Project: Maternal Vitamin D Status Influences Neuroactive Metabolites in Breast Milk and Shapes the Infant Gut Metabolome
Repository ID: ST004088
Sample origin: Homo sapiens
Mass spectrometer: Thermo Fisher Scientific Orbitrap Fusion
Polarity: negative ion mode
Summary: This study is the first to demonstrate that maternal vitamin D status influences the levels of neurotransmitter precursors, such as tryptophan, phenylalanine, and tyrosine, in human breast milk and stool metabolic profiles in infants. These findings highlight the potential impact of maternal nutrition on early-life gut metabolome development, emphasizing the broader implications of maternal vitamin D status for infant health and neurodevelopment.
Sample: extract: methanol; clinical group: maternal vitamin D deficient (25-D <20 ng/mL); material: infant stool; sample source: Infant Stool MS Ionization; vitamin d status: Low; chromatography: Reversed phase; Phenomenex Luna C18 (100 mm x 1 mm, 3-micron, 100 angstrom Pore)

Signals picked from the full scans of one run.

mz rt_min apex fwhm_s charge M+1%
287.9574 4.72 4.1e5 18 - -
288.9652 4.72 1.2e5 17 - -
117.0193 4.74 2.3e6 3 1 5
116.9285 4.74 7.1e5 5 - -
158.0823 4.74 1.3e5 9 - -
116.9285 4.80 7.0e5 6 - -
261.9418 4.80 3.4e5 31 - -
116.9285 4.90 6.8e5 4 - -
158.0823 4.91 1.4e5 4 - -
117.0192 4.91 1.4e6 5 - -
116.9285 4.94 6.6e5 3 - -
157.0142 4.95 1.3e5 3 - -
117.0192 4.98 9.4e5 4 - -
157.0142 5.00 1.6e5 2 - -
116.9285 5.02 6.7e5 3 - -
158.0823 5.05 1.4e5 7 - -
117.0192 5.05 6.1e5 7 - -
157.0143 5.06 1.7e5 3 - -
158.0823 5.08 1.3e5 6 - -
116.9285 5.11 6.9e5 8 - -
157.0143 5.11 1.7e5 5 - -
175.0248 5.12 7.8e5 26 - -
158.0823 5.18 1.4e5 2 - -
116.9285 5.18 6.9e5 6 - -
158.0823 5.23 1.4e5 4 - -
117.0192 5.26 1.5e5 8 - -
158.0823 5.30 1.4e5 6 - -
207.9311 5.33 1.2e5 9 - -
116.9285 5.35 6.8e5 3 - -
116.9285 5.38 6.5e5 3 - -
168.9894 5.43 6.2e5 111 - -
158.0823 5.43 1.5e5 9 - -
116.9285 5.46 6.8e5 3 - -
145.9308 5.47 1.2e5 10 - -
207.9311 5.48 1.3e5 10 1 5
158.0823 5.52 1.4e5 7 - -
168.9894 5.53 6.0e5 22 - -
116.9284 5.57 6.8e5 4 - -
350.1088 5.63 1.4e5 22 - -
158.0823 5.65 1.4e5 10 - -
116.9285 5.66 6.7e5 5 - -
207.9311 5.66 1.2e5 7 - -
116.9284 5.76 6.6e5 2 - -
207.9311 5.79 1.2e5 11 - -
116.9285 5.82 6.4e5 2 - -
158.0823 5.83 1.4e5 3 - -
116.9285 5.92 6.7e5 12 - -
158.0823 5.93 1.5e5 7 - -
145.9308 5.97 1.2e5 5 - -
207.9311 5.98 1.2e5 8 1 4
116.9285 5.99 6.1e5 3 - -
116.9285 6.05 6.0e5 3 - -
116.9285 6.10 6.0e5 3 - -
116.9284 6.17 6.5e5 4 - -
145.9308 6.25 1.2e5 10 - -
116.9285 6.26 6.2e5 5 - -
190.9285 6.26 1.3e5 145 - -
207.9311 6.29 1.2e5 3 - -
116.9285 6.34 5.9e5 4 - -
207.9311 6.39 1.2e5 6 - -
116.9285 6.44 5.8e5 9 - -
158.0823 6.47 1.4e5 10 - -
207.9311 6.65 1.2e5 7 - -
116.9285 6.67 5.6e5 3 - -
158.0823 6.68 1.4e5 3 - -
116.9285 6.82 5.3e5 7 - -
116.9285 6.86 5.2e5 2 - -
158.0823 6.87 1.4e5 6 - -
116.9285 6.93 5.1e5 6 - -
158.0823 7.03 1.5e5 10 - -
116.9285 7.10 4.9e5 4 - -
168.9894 7.15 6.1e5 94 - -
116.9285 7.18 5.0e5 4 - -
207.9311 7.18 1.2e5 5 1 5
116.9285 7.27 4.8e5 7 - -
158.0823 7.36 1.5e5 4 - -
116.9285 7.37 4.3e5 2 - -
116.9284 7.39 4.7e5 7 - -
158.0823 7.39 1.4e5 4 - -
116.9285 7.48 4.5e5 8 - -
158.0823 7.51 1.4e5 4 - -
116.9285 7.57 4.1e5 4 - -
158.0823 7.58 1.4e5 3 - -
116.9285 7.66 4.2e5 3 - -
158.0823 7.72 1.4e5 9 - -
116.9285 7.95 3.8e5 3 - -
116.9285 7.99 3.8e5 7 - -
158.0823 8.04 1.4e5 4 - -
116.9285 8.15 3.7e5 7 - -
158.0823 8.15 1.4e5 9 - -
116.9284 8.20 3.5e5 2 - -
116.9285 8.21 3.5e5 3 - -
116.9284 8.32 3.6e5 6 - -
158.0823 8.41 1.5e5 15 - -
158.0823 8.46 1.4e5 2 - -
116.9285 8.49 3.3e5 11 - -
158.0823 8.51 1.4e5 6 - -
158.0823 8.62 1.4e5 5 - -
158.0823 8.74 1.4e5 8 - -
116.9285 8.77 2.9e5 7 - -
